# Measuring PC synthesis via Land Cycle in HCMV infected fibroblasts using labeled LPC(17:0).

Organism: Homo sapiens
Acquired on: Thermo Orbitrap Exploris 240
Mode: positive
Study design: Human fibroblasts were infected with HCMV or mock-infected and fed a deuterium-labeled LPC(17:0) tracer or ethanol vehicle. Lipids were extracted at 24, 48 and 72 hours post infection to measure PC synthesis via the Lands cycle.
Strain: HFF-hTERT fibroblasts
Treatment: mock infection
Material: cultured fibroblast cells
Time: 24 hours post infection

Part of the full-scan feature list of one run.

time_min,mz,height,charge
7.12,786.5038,5.0e5,-
7.12,1259.7941,3.8e5,-
7.12,497.3577,3.0e5,-
7.13,624.2355,3.6e5,-
7.14,803.5586,4.6e5,-
7.14,377.2153,3.5e5,-
7.15,682.6339,5.6e5,-
7.15,799.5295,3.6e5,-
7.16,1280.8561,4.5e5,1
7.16,698.2535,3.0e5,-
7.17,848.5388,7.7e5,1
7.17,1516.1287,7.6e5,-
7.17,743.6044,7.5e5,-
7.17,1491.1202,5.7e5,-
7.17,904.5966,5.2e5,-
7.17,1474.0808,3.5e5,1
7.18,714.5429,6.8e5,-
7.18,524.5034,5.9e5,-
7.18,704.5570,5.4e5,-
7.18,842.6264,4.0e5,-
7.18,796.5265,3.4e5,-
7.19,909.6257,9.5e5,1
7.19,550.6282,9.2e5,-
7.19,631.5657,7.9e5,1
7.19,925.5780,6.8e5,1
7.19,745.4972,4.7e5,-
7.19,611.1849,4.5e5,-
7.19,710.5111,3.7e5,-
7.19,441.2251,2.5e5,-
7.20,913.5768,7.5e5,-
7.20,812.5174,5.8e5,-
7.20,822.5897,3.8e5,-
7.21,610.1841,6.9e5,-
7.21,837.6164,5.5e5,-
7.23,1450.0856,8.1e5,1
7.23,1517.1343,7.4e5,-
7.23,1509.1620,7.2e5,-
7.23,394.2225,6.9e5,-
7.23,554.5504,5.6e5,-
7.23,478.3161,5.5e5,-
7.23,817.7244,5.2e5,-
7.23,1462.0831,4.9e5,-
7.23,922.6298,4.3e5,-
7.23,551.6315,3.5e5,-
7.23,805.6429,3.1e5,-
7.24,563.5030,6.5e5,-
7.24,755.6128,5.3e5,-
7.24,1472.0684,4.7e5,-
7.24,1490.1107,3.0e5,-
7.24,761.0721,2.4e5,-
7.25,730.5725,6.0e5,-
7.25,775.0532,3.8e5,-
7.26,962.6767,7.4e5,-
7.26,1512.0982,6.5e5,1
7.26,967.6329,5.8e5,1
7.26,1494.1411,5.5e5,-
7.26,758.0618,4.0e5,-
7.27,1497.1615,9.0e5,1
7.27,698.5115,6.6e5,-
7.27,415.0370,4.1e5,-
7.29,769.0530,5.6e5,-
7.29,413.2663,2.8e5,-
7.30,728.6031,9.4e5,-
7.30,830.5672,9.1e5,1
7.30,841.5747,6.2e5,-
7.30,840.5744,5.2e5,-
7.31,728.5592,2.7e5,-
7.32,1477.1027,6.9e5,-
7.32,1524.0995,6.1e5,-
7.33,1251.8309,7.2e5,1
7.33,418.2588,4.7e5,-
7.34,589.5187,6.2e5,-
7.34,1106.7553,5.4e5,1
7.34,1510.0801,4.6e5,-
7.34,1460.0691,4.5e5,-
7.35,800.5200,7.2e5,-
7.36,836.6064,8.0e5,-
7.36,1465.1025,3.8e5,-
7.37,1481.1360,6.6e5,-
7.37,1525.1071,4.3e5,-
7.37,1489.1019,4.1e5,-
7.38,425.3624,9.1e5,-
7.38,818.5674,8.6e5,1
7.38,679.5985,6.4e5,-
7.38,541.4459,5.0e5,-
7.38,1509.0744,4.3e5,-
7.38,1543.0802,3.8e5,-
7.38,1485.0761,3.7e5,-
7.39,1521.1042,7.7e5,-
7.39,847.5996,7.3e5,-
7.39,1531.1484,6.6e5,-
7.39,1478.0542,3.4e5,-
7.39,613.5194,3.4e5,-
7.40,934.6386,9.4e5,-
7.40,1527.1262,5.6e5,-
7.41,665.6371,6.5e5,-
7.42,780.5915,5.8e5,-
7.43,413.3781,8.0e5,-
7.45,1509.1005,9.4e5,-
7.45,1489.1342,8.9e5,-
